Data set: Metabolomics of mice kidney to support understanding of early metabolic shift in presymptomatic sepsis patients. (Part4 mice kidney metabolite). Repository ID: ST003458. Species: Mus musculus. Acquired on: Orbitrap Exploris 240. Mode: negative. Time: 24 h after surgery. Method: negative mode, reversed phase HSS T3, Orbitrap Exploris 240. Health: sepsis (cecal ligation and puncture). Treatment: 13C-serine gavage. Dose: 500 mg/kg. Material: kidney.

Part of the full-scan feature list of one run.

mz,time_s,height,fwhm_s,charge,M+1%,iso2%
475.011,380,1.2e5,3,-,-,-
358.083,380,1.1e5,3,-,-,-
603.373,380,9.4e4,5,-,-,-
320.162,380,8.9e4,3,-,-,-
596.305,381,4.9e5,3,1,29,-
707.337,381,4.1e5,3,-,-,-
885.384,381,3.8e5,3,-,-,-
687.311,381,3.5e5,3,2,66,-
501.218,381,3.1e5,3,-,-,-
387.225,381,2.9e5,4,-,-,-
510.234,381,2.5e5,3,-,-,-
314.209,381,2.0e5,3,-,-,-
474.257,381,2.0e5,5,-,-,-
588.250,381,1.9e5,3,-,-,-
834.903,381,1.5e5,3,-,-,-
492.196,381,1.5e5,3,-,-,-
442.189,381,1.3e5,2,-,-,-
676.325,382,4.4e5,3,2,80,-
290.115,382,3.9e5,3,-,-,-
683.410,382,3.0e5,3,-,-,-
687.393,382,2.9e5,3,2,81,-
741.405,382,1.9e5,3,-,-,-
459.210,382,1.8e5,3,-,-,-
724.879,382,1.7e5,3,2,77,-
717.416,382,1.2e5,3,-,-,-
419.194,382,1.0e5,3,-,-,-
517.211,382,9.6e4,3,-,-,-
572.219,382,6.6e5,3,1,22,-
625.819,382,5.1e5,3,2,75,-
632.355,382,4.9e5,3,1,31,38
165.019,382,4.4e5,5,-,-,-
596.378,382,3.4e5,3,1,28,-
493.304,382,3.3e5,3,-,-,-
472.278,382,3.2e5,3,-,-,-
659.374,382,2.6e5,3,-,-,-
710.369,382,2.5e5,3,-,-,-
642.383,382,2.5e5,3,-,-,-
636.807,382,1.9e5,2,-,-,-
521.221,382,1.9e5,3,-,-,-
121.029,382,1.7e5,5,-,-,-
572.342,382,1.6e5,3,-,-,-
494.203,382,1.6e5,3,-,-,-
417.178,382,1.3e5,3,-,-,-
571.799,382,1.2e5,3,-,-,-
457.192,382,1.1e5,3,-,-,-
380.183,382,1.1e5,3,-,-,-
527.248,382,1.0e5,3,-,-,-
431.194,382,1.0e5,3,-,-,-
343.198,382,1.0e5,4,-,-,-
819.430,382,9.9e4,3,2,84,-
527.285,383,6.9e5,3,-,-,-
845.440,383,6.0e5,3,2,90,-
387.189,383,4.9e5,3,-,-,-
701.421,383,4.5e5,3,-,-,-
769.409,383,4.2e5,3,1,42,-
718.411,383,3.9e5,3,1,35,-
655.415,383,3.1e5,3,-,-,-
317.126,383,2.8e5,2,-,-,-
259.130,383,2.6e5,3,-,-,-
710.398,383,2.5e5,3,2,104,-
471.188,383,2.1e5,3,-,-,-
485.222,383,2.0e5,4,-,-,-
689.338,383,2.0e5,3,-,-,-
408.062,383,1.9e5,3,-,-,-
714.398,383,1.6e5,3,-,-,-
407.207,383,1.6e5,4,-,-,-
969.465,383,1.2e5,3,-,-,-
781.423,383,1.2e5,5,-,-,-
501.182,383,1.1e5,3,-,-,-
434.226,383,1.0e5,2,-,-,-
508.191,383,9.5e4,3,-,-,-
705.879,383,9.1e4,5,2,91,-
338.149,383,9.0e4,4,-,-,-
948.955,383,6.5e5,3,2,112,-
89.024,383,6.0e5,13,-,-,-
327.135,383,5.9e5,3,1,17,-
544.274,383,5.5e5,3,1,29,-
594.351,383,5.1e5,3,1,27,-
487.203,383,4.1e5,3,-,-,-
409.186,383,3.3e5,3,-,-,-
540.261,383,3.0e5,3,1,26,-
373.209,383,2.6e5,4,-,-,-
415.220,383,2.3e5,3,-,-,-
755.367,383,2.0e5,3,-,-,-
331.141,383,2.0e5,3,-,-,-
499.202,383,2.0e5,3,-,-,-
516.172,383,1.9e5,3,-,-,-
436.205,383,1.7e5,3,-,-,-
138.056,383,1.6e5,3,-,-,-
371.230,383,1.6e5,5,-,-,-
260.104,383,1.5e5,3,-,-,-
762.429,383,1.4e5,3,-,-,-
463.220,383,1.4e5,3,-,-,-
803.366,383,1.2e5,3,-,-,-
346.181,383,1.2e5,4,-,-,-
833.467,383,1.1e5,3,-,-,-
421.186,383,9.7e4,3,-,-,-
449.204,383,9.2e4,3,-,-,-
368.177,384,6.1e5,3,1,15,-
393.199,384,4.8e5,3,1,31,6
431.215,384,3.2e5,3,1,24,-
478.181,384,3.0e5,3,1,28,-
695.399,384,2.0e5,4,-,-,-
791.398,384,1.7e5,3,1,43,-
389.186,384,1.7e5,4,-,-,-
336.157,384,1.3e5,4,-,-,-
422.193,384,1.1e5,3,-,-,-
749.437,384,1.1e5,3,-,-,-
619.274,385,5.7e5,3,1,33,-
913.436,385,4.1e5,3,2,104,-
344.219,385,4.0e5,4,1,17,-
685.320,385,3.1e5,3,2,85,-
772.845,385,2.8e5,3,2,70,-
801.427,385,2.3e5,3,-,-,-
293.115,385,1.7e5,4,-,-,-
709.858,385,1.6e5,3,-,-,-
372.214,385,1.1e5,3,-,-,-
515.284,385,1.1e5,3,-,-,-
547.255,385,9.1e4,3,-,-,-
647.327,385,5.7e5,3,2,67,-
699.405,385,5.2e5,3,-,-,-
274.120,385,4.6e5,3,-,-,-
304.130,385,4.4e5,3,1,19,-
414.186,385,3.7e5,4,1,14,-
358.198,385,2.6e5,3,-,-,-
627.803,385,2.5e5,3,2,87,-
562.328,385,2.1e5,2,-,-,-
524.248,385,1.6e5,3,-,-,-
614.316,385,1.5e5,3,-,-,-
486.222,385,1.4e5,4,-,-,-
488.273,385,1.3e5,3,-,-,-
690.346,385,1.3e5,5,-,-,-
277.123,385,1.0e5,3,-,-,-
573.325,385,1.0e5,3,-,-,-
817.494,386,4.2e5,3,1,37,-
175.061,386,2.8e5,3,-,-,-
334.177,386,2.6e5,5,-,-,-
492.246,386,1.7e5,3,-,-,-
471.236,386,1.5e5,2,-,-,-
778.458,386,1.4e5,3,-,-,-
576.265,386,1.1e5,3,-,-,-
490.234,386,1.0e5,5,-,-,-
437.218,386,9.8e4,3,-,-,-
352.164,386,8.7e4,3,-,-,-
508.292,387,5.2e5,3,-,-,-
689.411,387,2.9e5,3,1,32,-
486.294,387,2.8e5,3,-,-,-
586.307,387,2.8e5,3,-,-,-
587.309,387,2.6e5,2,-,-,-
134.061,387,2.6e5,3,-,-,-
794.339,387,2.6e5,3,2,79,-
518.320,387,2.5e5,3,-,-,-
479.251,387,2.4e5,2,-,-,-
407.144,387,2.4e5,3,-,-,-
527.320,387,2.4e5,3,-,-,-
945.498,387,2.0e5,3,2,84,-
472.209,387,1.9e5,3,-,-,-
374.193,387,1.9e5,5,-,-,-
525.255,387,1.8e5,3,-,-,-
955.962,387,1.5e5,3,2,99,-
510.287,387,1.4e5,3,-,-,-
405.214,387,1.2e5,3,-,-,-
336.170,387,4.1e5,5,1,17,27
500.236,387,3.8e5,3,-,-,-
377.041,387,3.7e5,3,-,-,-
788.937,387,3.7e5,3,2,79,-
460.191,387,3.1e5,3,-,-,-
360.177,387,3.0e5,3,-,-,-
382.175,387,2.9e5,3,-,-,-
331.036,387,2.1e5,3,-,-,-
438.073,387,1.7e5,3,-,-,-
270.093,387,1.6e5,3,-,-,-
393.075,387,1.4e5,3,-,-,-
158.082,387,1.2e5,2,-,-,-
685.425,387,1.2e5,3,-,-,-
361.138,387,1.2e5,3,-,-,-
451.234,387,1.2e5,2,-,-,-
411.178,387,1.1e5,2,-,-,-
920.444,387,9.5e4,3,2,89,-
268.096,388,4.8e5,3,-,-,-
543.279,388,4.5e5,3,1,20,-
332.125,388,3.5e5,3,-,-,-
278.125,388,2.9e5,3,-,-,-
392.183,388,2.7e5,3,1,36,-
213.964,388,1.5e5,4,-,-,-
470.262,388,1.5e5,3,-,-,-
692.327,388,1.4e5,3,2,50,-
738.416,388,1.4e5,3,-,-,-
557.313,388,1.2e5,3,-,-,-
683.334,388,1.1e5,4,-,-,-
622.334,388,1.0e5,3,-,-,-
571.346,388,9.0e4,3,-,-,-
437.168,389,6.2e5,3,1,20,-
390.134,389,6.2e5,3,-,-,-
314.209,389,6.0e5,3,1,13,-
848.417,389,3.9e5,3,2,111,-
465.185,389,2.9e5,3,-,-,-
534.294,389,2.8e5,4,-,-,-
476.169,389,2.3e5,3,-,-,-
398.152,389,2.3e5,3,-,-,-
508.255,389,2.0e5,3,-,-,-
406.198,389,1.5e5,4,-,-,-
504.127,389,1.4e5,3,-,-,-
413.204,389,1.4e5,4,-,-,-
643.313,389,1.4e5,3,-,-,-
518.283,389,1.3e5,3,-,-,-
408.181,389,1.3e5,3,-,-,-
743.841,389,1.0e5,3,2,79,-
472.278,389,9.6e4,3,-,-,-
428.200,389,9.2e4,5,-,-,-
436.134,389,6.9e5,3,1,19,-
388.094,389,6.0e5,3,-,-,-
358.117,389,5.8e5,3,-,-,-
89.024,389,5.6e5,10,-,-,-
576.344,389,5.3e5,2,-,-,-
890.978,389,4.1e5,3,2,111,-
357.214,389,3.7e5,6,1,14,-
401.241,389,2.8e5,3,-,-,-
378.065,389,2.2e5,3,-,-,-
368.145,389,2.1e5,3,-,-,-
343.096,389,1.9e5,3,-,-,-
360.114,389,1.8e5,3,-,-,-
357.164,389,1.6e5,3,-,-,-
486.257,389,1.4e5,3,-,-,-
118.993,389,1.4e5,21,-,-,-
311.159,389,1.3e5,3,-,-,-
721.389,389,1.1e5,5,-,-,-
346.162,389,1.1e5,3,-,-,-
446.158,390,4.6e5,3,-,-,-
584.277,390,2.7e5,2,-,-,-
375.171,390,2.0e5,3,-,-,-
528.257,390,1.1e5,3,-,-,-
302.172,390,1.0e5,7,-,-,-
375.121,391,4.0e5,3,-,-,-
406.050,391,4.0e5,3,-,-,-
415.202,391,3.6e5,3,-,-,-
306.146,391,2.3e5,3,-,-,-
516.315,391,2.3e5,3,-,-,-
371.266,391,2.2e5,3,-,-,-
647.381,391,1.6e5,3,-,-,-
396.022,391,1.4e5,3,-,-,-
419.197,391,1.0e5,3,-,-,-
342.122,391,9.9e4,3,-,-,-
613.368,391,9.7e4,3,-,-,-
361.053,391,9.2e4,3,-,-,-
860.493,391,8.9e4,3,-,-,-
499.239,391,6.5e5,5,-,-,-
307.130,391,3.8e5,3,-,-,-
421.223,391,3.8e5,5,1,19,25
68.258,391,3.4e5,2,-,-,-
596.313,391,3.3e5,3,-,-,-
507.319,391,2.7e5,3,1,32,-
662.280,391,2.2e5,3,-,-,-
448.242,391,2.0e5,5,1,33,-
431.251,391,2.0e5,5,1,32,-
714.240,391,1.8e5,3,-,-,-
400.165,391,1.2e5,6,-,-,-
271.166,391,1.2e5,4,-,-,-
366.116,391,1.2e5,3,-,-,-
531.279,391,1.0e5,3,-,-,-
608.368,392,4.4e5,3,-,-,-
377.133,392,4.4e5,3,1,15,-
398.034,392,3.3e5,3,-,-,-
564.341,392,2.8e5,3,-,-,-
363.065,392,2.8e5,3,-,-,-
628.336,392,2.8e5,3,-,-,-
544.263,392,2.7e5,3,1,29,-
390.170,392,2.7e5,3,-,-,-
331.128,392,2.6e5,3,-,-,-
550.325,392,1.7e5,4,-,-,-
348.157,392,1.7e5,3,-,-,-
353.036,392,1.5e5,3,-,-,-
392.219,392,1.5e5,3,-,-,-
599.353,392,1.4e5,3,-,-,-
380.230,392,1.4e5,3,-,-,-
465.201,392,1.4e5,3,-,-,-
404.068,392,1.3e5,3,-,-,-
399.273,392,1.2e5,3,-,-,-
399.115,392,1.0e5,3,-,-,-
865.911,392,9.8e4,3,2,92,-
400.031,392,9.7e4,3,-,-,-
363.120,392,9.5e4,3,-,-,-
743.913,392,9.1e4,3,2,115,-
358.198,393,5.0e5,3,1,17,-
443.251,393,3.8e5,3,-,-,-
489.236,393,3.6e5,3,-,-,-
449.205,393,2.8e5,9,-,-,-
599.273,393,2.6e5,3,2,82,-
450.211,393,2.3e5,3,-,-,-
542.245,393,2.2e5,3,-,-,-
692.399,393,2.1e5,3,-,-,-
478.181,393,1.9e5,4,1,20,-
464.229,393,1.8e5,3,-,-,-
645.337,393,1.8e5,3,-,-,-
465.182,393,1.8e5,3,-,-,-
508.241,393,1.7e5,3,-,-,-
421.209,393,1.7e5,3,-,-,-
502.289,393,1.7e5,3,-,-,-
520.218,393,1.7e5,3,-,-,-
447.226,393,1.5e5,5,-,-,-
580.335,393,1.4e5,5,-,-,-
414.236,393,1.3e5,4,-,-,-
598.235,393,1.3e5,3,-,-,-
484.241,393,1.3e5,3,-,-,-
491.248,393,1.1e5,3,-,-,-
621.292,393,1.1e5,2,-,-,-
482.263,393,1.0e5,3,-,-,-
520.242,393,9.0e4,5,1,55,-
634.811,393,6.6e5,3,2,61,-
611.295,393,4.4e5,3,1,30,-
577.249,393,3.2e5,3,-,-,-
528.230,393,1.8e5,3,-,-,-
319.140,393,1.6e5,3,-,-,-
760.425,393,1.6e5,3,1,42,-
470.297,393,1.2e5,3,-,-,-
626.320,393,1.2e5,5,1,42,-
407.206,393,1.1e5,3,-,-,-
867.921,394,3.1e5,3,2,103,-
345.157,394,3.1e5,3,-,-,-
444.246,394,2.6e5,5,-,-,-
457.192,394,1.9e5,3,-,-,-
594.351,394,1.7e5,3,-,-,-
372.214,394,1.3e5,3,-,-,-
698.374,394,1.2e5,3,-,-,-
366.180,395,4.2e5,3,-,-,-
661.415,395,3.9e5,3,1,35,-
784.818,395,2.0e5,3,2,78,-
389.186,395,1.5e5,3,-,-,-
688.427,395,1.4e5,3,-,-,-
416.144,395,1.4e5,4,-,-,-
654.335,395,6.8e5,3,2,64,-
729.383,395,6.7e5,3,-,-,-
599.197,395,6.0e5,3,-,-,-
531.210,395,5.9e5,3,-,-,-
571.314,395,5.3e5,3,-,-,-
521.181,395,4.4e5,3,-,-,-
546.330,395,4.1e5,3,-,-,-
485.204,395,3.7e5,3,-,-,-
548.200,395,3.0e5,3,-,-,-
560.367,395,2.8e5,3,-,-,-
403.162,395,2.7e5,3,-,-,-
430.181,395,2.6e5,3,-,-,-
421.173,395,2.5e5,3,-,-,-
544.188,395,2.2e5,3,-,-,-
538.245,395,1.6e5,3,-,-,-
606.354,395,1.5e5,3,-,-,-
628.251,395,1.5e5,3,-,-,-
422.193,395,1.4e5,3,-,-,-
431.215,395,1.3e5,3,-,-,-
675.430,395,9.4e4,3,-,-,-
417.217,395,9.1e4,3,-,-,-
357.164,396,5.3e5,3,1,14,-
645.811,396,4.7e5,3,2,92,-
471.208,396,4.7e5,3,-,-,-
378.065,396,4.2e5,3,-,-,-
343.096,396,4.1e5,3,-,-,-
311.159,396,3.9e5,3,-,-,-
393.190,396,3.7e5,5,-,-,-
576.239,396,3.3e5,3,-,-,-
785.451,396,2.9e5,3,-,-,-
403.220,396,2.5e5,3,-,-,-
924.429,396,2.4e5,3,2,79,-
384.099,396,2.3e5,3,-,-,-
380.062,396,2.0e5,3,-,-,-
279.148,396,1.9e5,3,-,-,-
420.210,396,1.7e5,5,-,-,-
372.099,396,1.7e5,3,-,-,-
199.182,396,1.6e5,3,-,-,-
345.096,396,1.6e5,3,-,-,-
386.099,396,1.3e5,3,-,-,-
333.068,396,1.2e5,4,-,-,-
395.188,396,1.1e5,5,-,-,-
379.146,396,1.1e5,3,-,-,-
411.084,396,1.0e5,3,-,-,-
342.088,396,9.7e4,3,-,-,-
489.027,396,9.6e4,2,-,-,-
743.359,396,9.2e4,3,-,-,-
368.036,396,9.1e4,3,-,-,-
578.356,397,6.8e5,3,1,28,-
713.422,397,5.9e5,3,-,-,-
534.294,397,4.8e5,3,1,27,-
413.204,397,4.8e5,3,-,-,-
548.146,397,4.0e5,2,-,-,-
334.177,397,3.4e5,5,-,-,-
380.182,397,2.3e5,5,-,-,-
414.186,397,2.3e5,3,-,-,-
668.399,397,1.9e5,3,-,-,-
541.219,397,1.5e5,3,-,-,-
272.161,397,1.3e5,3,-,-,-
505.242,397,1.2e5,3,-,-,-
453.213,397,9.8e4,3,-,-,-
336.170,397,9.4e4,3,-,-,-
647.381,397,6.1e5,3,-,-,-
615.409,397,4.2e5,3,1,33,-
645.420,397,3.8e5,4,1,31,-
631.404,397,3.8e5,4,1,29,-
714.880,397,3.7e5,3,2,85,-
444.226,397,3.6e5,3,-,-,-
558.387,397,3.3e5,3,-,-,-
403.201,397,2.8e5,7,1,21,-
